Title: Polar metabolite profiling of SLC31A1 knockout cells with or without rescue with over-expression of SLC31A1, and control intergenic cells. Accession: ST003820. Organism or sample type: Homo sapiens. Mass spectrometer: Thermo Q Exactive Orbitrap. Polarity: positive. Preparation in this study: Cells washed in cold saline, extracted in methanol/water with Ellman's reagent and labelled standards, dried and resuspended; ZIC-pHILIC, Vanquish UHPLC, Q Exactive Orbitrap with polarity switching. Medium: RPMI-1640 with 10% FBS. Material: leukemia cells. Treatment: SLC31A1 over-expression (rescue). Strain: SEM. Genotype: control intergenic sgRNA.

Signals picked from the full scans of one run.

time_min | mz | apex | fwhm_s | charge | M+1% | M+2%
0.09 | 391.285 | 1.1e6 | 9 | - | - | -
0.09 | 219.174 | 4.9e5 | 7 | - | - | -
0.12 | 114.091 | 3.7e6 | 7 | - | - | -
0.12 | 199.169 | 2.0e6 | 9 | - | - | -
0.12 | 139.074 | 1.2e6 | 6 | - | - | -
0.12 | 100.063 | 1.0e6 | 4 | - | - | -
0.12 | 136.022 | 9.4e5 | 7 | - | - | -
0.12 | 114.066 | 7.0e5 | 10 | - | - | -
0.12 | 287.222 | 4.9e5 | 6 | - | - | -
0.14 | 99.079 | 3.1e6 | 6 | - | - | -
0.14 | 137.082 | 1.6e6 | 7 | - | - | -
0.14 | 107.060 | 1.5e6 | 4 | - | - | -
0.14 | 196.119 | 1.5e6 | 6 | - | - | -
0.14 | 96.056 | 6.7e5 | 6 | - | - | -
0.14 | 185.154 | 4.3e5 | 7 | - | - | -
0.16 | 135.079 | 2.4e6 | 4 | - | - | -
0.16 | 176.106 | 1.5e6 | 6 | - | - | -
0.16 | 167.093 | 1.5e6 | 6 | - | - | -
0.16 | 163.098 | 1.1e6 | 7 | - | - | -
0.16 | 202.108 | 9.9e5 | 9 | - | - | -
0.19 | 99.092 | 2.9e6 | 7 | - | - | -
0.19 | 88.076 | 2.4e6 | 92 | - | - | -
0.19 | 115.087 | 2.1e6 | 6 | - | - | -
0.19 | 117.102 | 1.8e6 | 10 | - | - | -
0.19 | 84.081 | 1.5e6 | 6 | - | - | -
0.19 | 128.082 | 1.3e6 | 12 | - | - | -
0.19 | 116.082 | 1.2e6 | 9 | - | - | -
0.19 | 154.098 | 1.1e6 | 7 | - | - | -
0.19 | 117.066 | 9.8e5 | 10 | - | - | -
0.19 | 166.098 | 9.6e5 | 65 | - | - | -
0.19 | 141.066 | 6.6e5 | 16 | - | - | -
0.19 | 152.082 | 6.1e5 | 4 | - | - | -
0.21 | 193.002 | 3.5e6 | 23 | - | - | -
0.21 | 280.102 | 3.3e6 | 6 | - | - | -
0.21 | 186.222 | 2.9e6 | 47 | - | - | -
0.21 | 235.913 | 2.9e6 | 7 | - | - | -
0.21 | 172.170 | 2.8e6 | 23 | - | - | -
0.21 | 141.114 | 2.1e6 | 13 | - | - | -
0.21 | 100.076 | 2.0e6 | 15 | - | - | -
0.21 | 188.165 | 1.8e6 | 18 | - | - | -
0.21 | 209.013 | 1.8e6 | 17 | - | - | -
0.21 | 136.062 | 1.6e6 | 10 | - | - | -
0.21 | 120.044 | 1.2e6 | 6 | - | - | -
0.21 | 132.102 | 1.1e6 | 59 | - | - | -
0.21 | 138.055 | 7.8e5 | 13 | - | - | -
0.21 | 237.911 | 6.8e5 | 6 | - | - | -
0.21 | 178.986 | 6.4e5 | 19 | - | - | -
0.21 | 72.081 | 6.3e5 | 6 | - | - | -
0.21 | 226.180 | 6.3e5 | 18 | - | - | -
0.21 | 144.138 | 5.6e5 | 9 | - | - | -
0.21 | 123.055 | 5.0e5 | 7 | - | - | -
0.24 | 398.265 | 2.7e6 | 25 | - | - | -
0.24 | 192.176 | 2.2e6 | 19 | - | - | -
0.24 | 389.208 | 5.3e5 | 6 | - | - | -
0.24 | 122.097 | 4.3e5 | 19 | - | - | -
0.24 | 158.118 | 4.1e5 | 15 | - | - | -
0.26 | 174.149 | 1.1e6 | 28 | - | - | -
0.26 | 130.086 | 1.1e6 | 84 | - | - | -
0.26 | 437.229 | 1.0e6 | 44 | - | - | -
0.26 | 456.286 | 9.4e5 | 28 | - | - | -
0.26 | 316.176 | 8.9e5 | 28 | - | - | -
0.26 | 171.103 | 8.9e5 | 67 | - | - | -
0.26 | 379.223 | 6.8e5 | 44 | - | - | -
0.26 | 312.228 | 4.8e5 | 23 | - | - | -
0.29 | 80.050 | 1.6e6 | 22 | - | - | -
0.29 | 389.244 | 1.5e6 | 25 | - | - | -
0.29 | 499.253 | 1.0e6 | 82 | - | - | -
0.29 | 323.196 | 9.8e5 | 41 | - | - | -
0.29 | 433.255 | 9.6e5 | 29 | - | - | -
0.29 | 323.160 | 8.2e5 | 41 | - | - | -
0.29 | 358.249 | 7.6e5 | 25 | - | - | -
0.29 | 331.222 | 7.1e5 | 35 | - | - | -
0.29 | 108.081 | 5.4e5 | 68 | - | - | -
0.29 | 372.265 | 4.8e5 | 10 | - | - | -
0.29 | 139.087 | 4.2e5 | 16 | - | - | -
0.29 | 313.212 | 3.8e5 | 12 | - | - | -
0.31 | 451.281 | 1.4e6 | 25 | - | - | -
0.31 | 414.260 | 1.1e6 | 38 | - | - | -
0.31 | 160.133 | 1.0e6 | 25 | - | - | -
0.31 | 286.202 | 9.7e5 | 49 | - | - | -
0.31 | 322.165 | 8.6e5 | 28 | - | - | -
0.31 | 375.228 | 8.0e5 | 30 | - | - | -
0.31 | 444.271 | 7.8e5 | 53 | - | - | -
0.31 | 328.223 | 7.6e5 | 44 | - | - | -
0.31 | 155.118 | 6.2e5 | 83 | - | - | -
0.31 | 270.181 | 5.9e5 | 41 | - | - | -
0.31 | 267.134 | 5.9e5 | 78 | - | - | -
0.31 | 382.222 | 5.8e5 | 16 | - | - | -
0.31 | 412.247 | 5.8e5 | 28 | - | - | -
0.31 | 202.217 | 5.7e5 | 33 | - | - | -
0.31 | 307.166 | 5.5e5 | 19 | - | - | -
0.31 | 449.265 | 5.2e5 | 25 | - | - | -
0.31 | 301.176 | 4.7e5 | 23 | - | - | -
0.31 | 257.186 | 4.7e5 | 9 | - | - | -
0.31 | 239.156 | 4.6e5 | 26 | - | - | -
0.31 | 346.165 | 4.5e5 | 80 | - | - | -
0.31 | 354.239 | 4.4e5 | 10 | - | - | -
0.31 | 330.239 | 4.2e5 | 9 | - | - | -
0.31 | 186.113 | 4.1e5 | 12 | - | - | -
0.31 | 351.240 | 3.9e5 | 9 | - | - | -
0.31 | 84.064 | 3.8e5 | 23 | - | - | -
0.33 | 265.166 | 2.7e6 | 86 | - | - | -
0.33 | 237.196 | 2.1e6 | 48 | - | - | -
0.33 | 158.154 | 1.5e6 | 81 | - | - | -
0.33 | 191.164 | 1.3e6 | 12 | - | - | -
0.33 | 342.193 | 7.0e5 | 33 | - | - | -
0.33 | 212.080 | 6.9e5 | 23 | - | - | -
0.33 | 376.212 | 6.6e5 | 80 | - | - | -
0.33 | 340.176 | 6.6e5 | 85 | - | - | -
0.33 | 478.303 | 6.4e5 | 80 | - | - | -
0.33 | 136.076 | 5.7e5 | 32 | - | - | -
0.33 | 156.102 | 5.7e5 | 84 | - | - | -
0.33 | 192.112 | 5.5e5 | 48 | - | - | -
0.33 | 337.176 | 5.4e5 | 13 | - | - | -
0.33 | 128.107 | 5.1e5 | 17 | - | - | -
0.33 | 165.991 | 4.7e5 | 12 | - | - | -
0.33 | 364.212 | 4.6e5 | 16 | - | - | -
0.36 | 308.176 | 7.1e5 | 89 | - | - | -
0.36 | 399.269 | 5.9e5 | 17 | - | - | -
0.36 | 438.213 | 4.2e5 | 26 | - | - | -
0.38 | 169.097 | 2.4e6 | 91 | - | - | -
0.38 | 244.118 | 1.1e6 | 119 | - | - | -
0.38 | 239.129 | 8.2e5 | 12 | - | - | -
0.38 | 271.165 | 6.4e5 | 81 | - | - | -
0.38 | 301.155 | 5.3e5 | 53 | - | - | -
0.41 | 311.197 | 1.3e6 | 92 | - | - | -
0.41 | 352.176 | 6.5e5 | 36 | - | - | -
0.41 | 261.132 | 5.6e5 | 19 | - | - | -
0.41 | 369.384 | 4.4e5 | 13 | - | - | -
0.41 | 328.202 | 4.3e5 | 10 | - | - | -
0.43 | 324.144 | 3.0e6 | 118 | - | - | -
0.43 | 318.155 | 2.0e6 | 113 | - | - | -
0.43 | 394.223 | 1.5e6 | 107 | - | - | -
0.43 | 314.194 | 9.7e5 | 88 | - | - | -
0.43 | 148.112 | 8.9e5 | 91 | - | - | -
0.43 | 324.192 | 7.9e5 | 85 | - | - | -
0.43 | 256.154 | 4.3e5 | 19 | - | - | -
0.43 | 115.095 | 4.0e5 | 10 | - | - | -
0.46 | 242.138 | 8.3e5 | 91 | - | - | -
0.46 | 250.155 | 8.2e5 | 82 | - | - | -
0.46 | 123.092 | 6.9e5 | 89 | - | - | -
0.46 | 288.181 | 6.1e5 | 35 | - | - | -
0.46 | 201.112 | 5.9e5 | 80 | - | - | -
0.46 | 507.271 | 5.1e5 | 10 | - | - | -
0.46 | 348.201 | 4.7e5 | 42 | - | - | -
0.46 | 211.108 | 4.5e5 | 20 | - | - | -
0.46 | 231.134 | 4.1e5 | 9 | - | - | -
0.48 | 171.121 | 1.8e6 | 94 | - | - | -
0.48 | 183.113 | 7.9e5 | 83 | - | - | -
0.48 | 472.266 | 7.3e5 | 82 | - | - | -
0.48 | 94.065 | 6.9e5 | 51 | - | - | -
0.48 | 185.092 | 6.5e5 | 83 | - | - | -
0.48 | 398.229 | 6.4e5 | 82 | - | - | -
0.48 | 506.225 | 5.7e5 | 56 | - | - | -
0.48 | 339.192 | 5.1e5 | 41 | - | - | -
0.48 | 410.230 | 4.8e5 | 15 | - | - | -
0.48 | 229.134 | 4.5e5 | 51 | - | - | -
0.48 | 266.169 | 4.4e5 | 16 | - | - | -
0.48 | 190.116 | 4.1e5 | 42 | - | - | -
0.48 | 74.060 | 4.0e5 | 7 | - | - | -
0.50 | 371.218 | 1.0e6 | 41 | - | - | -
0.50 | 292.133 | 6.0e5 | 85 | - | - | -
0.50 | 536.166 | 5.5e5 | 35 | - | - | -
0.50 | 195.113 | 4.4e5 | 22 | - | - | -
0.50 | 315.181 | 4.3e5 | 16 | - | - | -
0.53 | 410.185 | 1.5e6 | 88 | - | - | -
0.53 | 241.134 | 1.1e6 | 88 | - | - | -
0.53 | 299.160 | 1.1e6 | 118 | - | - | -
0.53 | 212.081 | 9.6e5 | 32 | - | - | -
0.53 | 429.258 | 6.9e5 | 80 | - | - | -
0.53 | 327.191 | 6.4e5 | 83 | - | - | -
0.53 | 250.144 | 4.7e5 | 25 | - | - | -
0.55 | 244.133 | 2.4e6 | 94 | - | - | -
0.55 | 383.205 | 1.0e6 | 16 | - | - | -
0.55 | 238.127 | 8.8e5 | 83 | - | - | -
0.55 | 251.154 | 6.7e5 | 59 | - | - | -
0.55 | 277.155 | 6.7e5 | 85 | - | - | -
0.55 | 318.170 | 4.9e5 | 56 | - | - | -
0.58 | 261.160 | 3.1e6 | 89 | - | - | -
0.58 | 198.124 | 2.5e6 | 89 | - | - | -
0.58 | 196.080 | 1.9e6 | 88 | - | - | -
0.58 | 300.144 | 1.5e6 | 115 | - | - | -
0.58 | 309.181 | 1.4e6 | 116 | - | - | -
0.58 | 227.139 | 1.3e6 | 89 | - | - | -
0.58 | 186.124 | 1.3e6 | 91 | - | - | -
0.58 | 171.149 | 1.1e6 | 84 | - | - | -
0.58 | 362.216 | 9.3e5 | 96 | - | - | -
0.58 | 332.206 | 8.4e5 | 89 | - | - | -
0.58 | 297.181 | 5.8e5 | 77 | - | - | -
0.58 | 179.118 | 5.6e5 | 81 | - | - | -
0.58 | 298.347 | 5.4e5 | 26 | - | - | -
0.58 | 249.160 | 5.4e5 | 22 | - | - | -
0.58 | 341.219 | 5.4e5 | 25 | - | - | -
0.60 | 128.071 | 7.3e5 | 61 | - | - | -
0.60 | 167.082 | 5.7e5 | 81 | - | - | -
0.60 | 293.150 | 4.1e5 | 13 | - | - | -
0.62 | 224.128 | 9.4e5 | 97 | - | - | -
0.62 | 308.186 | 9.0e5 | 99 | - | - | -
0.62 | 319.155 | 5.4e5 | 19 | - | - | -
0.62 | 228.269 | 4.5e5 | 22 | - | - | -
0.62 | 242.152 | 4.5e5 | 29 | - | - | -
0.65 | 194.129 | 2.0e6 | 89 | - | - | -
0.65 | 171.119 | 1.6e6 | 88 | - | - | -
0.65 | 359.175 | 1.2e6 | 94 | - | - | -
0.65 | 153.102 | 6.3e5 | 86 | - | - | -
0.65 | 281.169 | 5.2e5 | 63 | - | - | -
0.65 | 323.175 | 4.9e5 | 20 | - | - | -
0.65 | 369.384 | 4.8e5 | 15 | - | - | -
0.67 | 125.071 | 2.0e6 | 92 | - | - | -
0.67 | 126.066 | 1.1e6 | 92 | - | - | -
0.67 | 200.128 | 9.8e5 | 59 | - | - | -
0.67 | 334.165 | 9.5e5 | 83 | - | - | -
0.67 | 181.097 | 9.2e5 | 83 | - | - | -
0.67 | 213.123 | 9.2e5 | 91 | - | - | -
0.67 | 171.123 | 9.1e5 | 73 | - | - | -
0.67 | 392.192 | 8.4e5 | 85 | - | - | -
0.67 | 253.155 | 8.1e5 | 88 | - | - | -
0.67 | 344.208 | 7.7e5 | 85 | - | - | -
0.67 | 273.145 | 7.2e5 | 82 | - | - | -
0.67 | 184.108 | 7.0e5 | 67 | - | - | -
0.67 | 330.191 | 6.7e5 | 48 | - | - | -
0.67 | 212.139 | 6.3e5 | 54 | - | - | -
0.67 | 430.234 | 6.2e5 | 13 | - | - | -
0.67 | 141.066 | 6.2e5 | 64 | - | - | -
0.67 | 286.165 | 6.0e5 | 80 | - | - | -
0.67 | 491.260 | 5.0e5 | 42 | - | - | -
0.67 | 391.285 | 4.9e5 | 19 | - | - | -
0.67 | 199.116 | 4.8e5 | 16 | - | - | -
0.67 | 440.228 | 4.6e5 | 16 | - | - | -
0.67 | 352.321 | 4.3e5 | 17 | - | - | -
0.67 | 256.133 | 3.8e5 | 19 | - | - | -
0.70 | 331.202 | 2.9e6 | 102 | - | - | -
0.70 | 225.123 | 2.9e6 | 119 | - | - | -
0.70 | 147.080 | 2.4e6 | 91 | - | - | -
0.70 | 180.102 | 1.6e6 | 119 | - | - | -
0.70 | 254.150 | 1.4e6 | 89 | - | - | -
0.70 | 473.266 | 9.1e5 | 94 | - | - | -
0.70 | 514.292 | 8.7e5 | 88 | - | - | -
0.70 | 255.134 | 7.6e5 | 88 | - | - | -
0.70 | 109.101 | 6.1e5 | 91 | - | - | -
0.70 | 402.212 | 5.6e5 | 82 | - | - | -
0.70 | 214.087 | 5.5e5 | 16 | - | - | -
0.70 | 182.093 | 4.3e5 | 41 | - | - | -
0.70 | 464.196 | 3.6e5 | 17 | - | - | -
0.72 | 405.200 | 3.6e6 | 97 | - | - | -
0.72 | 277.095 | 1.5e6 | 86 | - | - | -
0.72 | 392.171 | 1.4e6 | 100 | - | - | -
0.72 | 157.097 | 1.0e6 | 89 | - | - | -
0.72 | 383.185 | 9.8e5 | 77 | - | - | -
0.72 | 229.127 | 8.5e5 | 85 | - | - | -
0.72 | 266.150 | 7.7e5 | 64 | - | - | -
0.72 | 354.211 | 7.7e5 | 44 | - | - | -
0.72 | 168.138 | 7.4e5 | 86 | - | - | -
0.75 | 432.250 | 6.4e5 | 79 | - | - | -
0.75 | 186.112 | 3.9e5 | 16 | - | - | -
0.77 | 295.165 | 2.3e6 | 102 | - | - | -
0.77 | 172.110 | 1.9e6 | 89 | - | - | -
0.77 | 154.086 | 1.5e6 | 118 | - | - | -
0.77 | 238.119 | 1.1e6 | 72 | - | - | -
0.77 | 155.107 | 9.8e5 | 67 | - | - | -
0.77 | 257.169 | 8.7e5 | 116 | - | - | -
0.77 | 267.170 | 8.5e5 | 86 | - | - | -
0.77 | 411.261 | 8.3e5 | 85 | - | - | -
0.77 | 479.288 | 8.0e5 | 82 | - | - | -
0.77 | 386.181 | 5.9e5 | 42 | - | - | -
0.77 | 362.180 | 5.7e5 | 12 | - | - | -
0.77 | 301.176 | 5.6e5 | 12 | - | - | -
0.77 | 319.186 | 5.4e5 | 17 | - | - | -
0.77 | 296.149 | 5.3e5 | 82 | - | - | -
0.77 | 116.107 | 4.9e5 | 86 | - | - | -
0.77 | 224.139 | 4.8e5 | 39 | - | - | -
0.77 | 315.181 | 4.6e5 | 49 | - | - | -
0.79 | 351.192 | 2.9e6 | 58 | 1 | 28 | -
0.79 | 343.187 | 2.0e6 | 85 | - | - | -
0.79 | 435.249 | 1.7e6 | 85 | 1 | 23 | -
0.79 | 240.136 | 1.5e6 | 91 | - | - | -
0.79 | 129.066 | 1.1e6 | 91 | - | - | -
0.79 | 172.097 | 1.0e6 | 92 | - | - | -
0.79 | 145.097 | 1.0e6 | 95 | - | - | -
0.79 | 350.197 | 9.9e5 | 94 | - | - | -
0.79 | 173.117 | 9.8e5 | 90 | - | - | -
0.79 | 143.082 | 9.4e5 | 94 | - | - | -
0.79 | 337.185 | 6.9e5 | 51 | - | - | -
0.79 | 104.074 | 5.6e5 | 28 | - | - | -
0.79 | 334.193 | 5.3e5 | 16 | - | - | -
0.79 | 358.186 | 5.0e5 | 15 | - | - | -
0.79 | 166.123 | 4.4e5 | 23 | - | - | -
0.79 | 470.253 | 4.1e5 | 10 | - | - | -
0.79 | 249.160 | 3.7e5 | 12 | - | - | -
0.82 | 268.154 | 2.2e6 | 91 | - | - | -
0.82 | 347.197 | 1.7e6 | 99 | - | - | -
0.82 | 168.113 | 1.7e6 | 89 | - | - | -
0.82 | 329.186 | 1.3e6 | 102 | - | - | -
0.82 | 246.134 | 1.1e6 | 94 | - | - | -
0.82 | 212.081 | 1.1e6 | 22 | - | - | -
0.82 | 239.129 | 1.0e6 | 66 | - | - | -
0.82 | 399.228 | 7.7e5 | 85 | - | - | -
0.82 | 355.186 | 5.4e5 | 30 | - | - | -
0.82 | 195.065 | 5.4e5 | 79 | - | - | -
0.82 | 370.223 | 5.2e5 | 64 | - | - | -
0.82 | 553.276 | 5.2e5 | 38 | - | - | -
0.82 | 302.148 | 4.5e5 | 59 | - | - | -
0.82 | 152.071 | 4.3e5 | 17 | - | - | -
0.82 | 124.112 | 4.0e5 | 23 | - | - | -
0.84 | 126.091 | 2.9e6 | 113 | - | - | -
0.84 | 172.133 | 2.3e6 | 91 | - | - | -
0.84 | 215.095 | 1.5e6 | 91 | - | - | -
0.84 | 517.270 | 1.5e6 | 77 | - | - | -
0.84 | 232.118 | 9.4e5 | 94 | - | - | -
0.84 | 544.314 | 8.8e5 | 70 | - | - | -
0.84 | 417.242 | 7.7e5 | 86 | - | - | -
0.84 | 430.234 | 6.8e5 | 35 | - | - | -
0.84 | 229.155 | 6.5e5 | 83 | - | - | -
0.84 | 346.186 | 5.8e5 | 53 | - | - | -
0.84 | 294.181 | 4.6e5 | 35 | - | - | -
0.84 | 231.134 | 4.6e5 | 25 | - | - | -
0.84 | 366.191 | 4.4e5 | 37 | - | - | -
0.84 | 410.231 | 4.0e5 | 15 | - | - | -
0.84 | 155.081 | 3.7e5 | 12 | - | - | -
0.87 | 195.088 | 2.9e6 | 89 | - | - | -
0.87 | 269.150 | 5.8e5 | 47 | - | - | -
0.87 | 307.213 | 5.3e5 | 64 | - | - | -
0.87 | 297.148 | 4.7e5 | 43 | - | - | -
0.87 | 139.087 | 4.5e5 | 10 | - | - | -
0.89 | 212.084 | 2.7e6 | 45 | - | - | -
0.89 | 223.144 | 1.0e6 | 82 | - | - | -
0.89 | 120.066 | 8.1e5 | 77 | - | - | -
0.92 | 327.207 | 2.0e6 | 89 | - | - | -
0.92 | 184.097 | 5.1e5 | 70 | - | - | -
0.92 | 404.207 | 4.8e5 | 29 | - | - | -
0.94 | 183.102 | 1.0e6 | 94 | - | - | -
0.94 | 348.181 | 7.5e5 | 82 | - | - | -
0.94 | 243.134 | 6.5e5 | 86 | - | - | -
0.94 | 298.347 | 5.8e5 | 50 | - | - | -
0.94 | 349.213 | 5.7e5 | 78 | - | - | -
0.94 | 316.162 | 5.4e5 | 62 | - | - | -
0.94 | 211.181 | 5.4e5 | 46 | - | - | -
0.94 | 239.159 | 5.3e5 | 44 | - | - | -
0.94 | 278.139 | 4.6e5 | 7 | - | - | -
0.94 | 457.274 | 4.5e5 | 23 | - | - | -
0.94 | 518.273 | 4.2e5 | 19 | - | - | -
0.96 | 212.106 | 2.6e6 | 91 | - | - | -
0.96 | 168.069 | 1.4e6 | 91 | - | - | -
0.96 | 199.108 | 8.6e5 | 67 | - | - | -
0.96 | 270.316 | 6.3e5 | 81 | - | - | -
0.96 | 285.290 | 5.3e5 | 40 | - | - | -
0.96 | 225.112 | 5.0e5 | 71 | - | - | -
0.96 | 292.166 | 4.6e5 | 43 | - | - | -
0.96 | 207.113 | 4.6e5 | 20 | - | - | -
0.96 | 464.195 | 4.0e5 | 19 | - | - | -
0.96 | 326.160 | 3.4e5 | 7 | - | - | -
0.99 | 215.103 | 4.1e5 | 39 | - | - | -
0.99 | 256.154 | 4.0e5 | 13 | - | - | -
1.01 | 212.108 | 2.2e6 | 11 | - | - | -
1.01 | 197.129 | 6.0e5 | 84 | - | - | -
1.01 | 307.165 | 5.3e5 | 24 | - | - | -
1.01 | 128.090 | 4.2e5 | 15 | - | - | -
1.04 | 221.128 | 1.1e6 | 126 | - | - | -
1.04 | 326.208 | 7.0e5 | 83 | - | - | -
1.04 | 284.169 | 5.3e5 | 70 | - | - | -
1.04 | 182.118 | 4.8e5 | 48 | - | - | -
1.04 | 231.123 | 4.3e5 | 19 | - | - | -
1.04 | 337.176 | 3.7e5 | 28 | - | - | -
1.07 | 251.139 | 2.3e6 | 91 | - | - | -
1.07 | 130.123 | 1.5e6 | 67 | - | - | -
1.07 | 178.123 | 1.1e6 | 85 | - | - | -
1.07 | 262.124 | 1.1e6 | 83 | - | - | -
1.07 | 270.148 | 1.0e6 | 86 | - | - | -
1.07 | 447.249 | 9.4e5 | 82 | - | - | -
1.07 | 354.168 | 6.0e5 | 78 | - | - | -
1.07 | 213.160 | 4.0e5 | 25 | - | - | -
1.07 | 332.170 | 3.8e5 | 30 | - | - | -
1.07 | 293.150 | 3.5e5 | 23 | - | - | -
1.07 | 434.265 | 3.4e5 | 14 | - | - | -
1.09 | 95.060 | 3.6e6 | 88 | - | - | -
1.09 | 198.113 | 3.2e6 | 108 | 1 | 15 | -
1.09 | 214.099 | 3.1e6 | 87 | - | - | -
1.09 | 212.085 | 2.9e6 | 30 | - | - | -
1.09 | 280.166 | 2.6e6 | 115 | - | - | -
1.09 | 171.105 | 1.8e6 | 101 | - | - | -
1.09 | 245.150 | 1.6e6 | 88 | - | - | -
1.09 | 280.155 | 1.5e6 | 91 | - | - | -
1.09 | 380.174 | 1.4e6 | 87 | - | - | -
1.09 | 212.128 | 1.2e6 | 119 | - | - | -
1.09 | 239.126 | 1.2e6 | 99 | - | - | -
1.09 | 430.201 | 1.2e6 | 84 | - | - | -
1.09 | 445.165 | 1.1e6 | 71 | - | - | -
1.09 | 381.203 | 9.0e5 | 88 | - | - | -
1.09 | 325.176 | 8.9e5 | 82 | - | - | -
1.09 | 290.186 | 8.7e5 | 59 | - | - | -
1.09 | 158.081 | 8.6e5 | 83 | - | - | -
1.09 | 172.076 | 7.5e5 | 83 | - | - | -
1.09 | 553.277 | 7.0e5 | 8 | - | - | -
1.09 | 187.108 | 6.3e5 | 82 | - | - | -
1.09 | 495.234 | 5.5e5 | 43 | - | - | -
1.09 | 260.149 | 5.4e5 | 16 | - | - | -
1.09 | 362.180 | 4.9e5 | 22 | - | - | -
1.09 | 249.160 | 4.6e5 | 11 | - | - | -
1.09 | 90.055 | 4.1e5 | 14 | - | - | -
1.09 | 367.213 | 3.9e5 | 15 | - | - | -
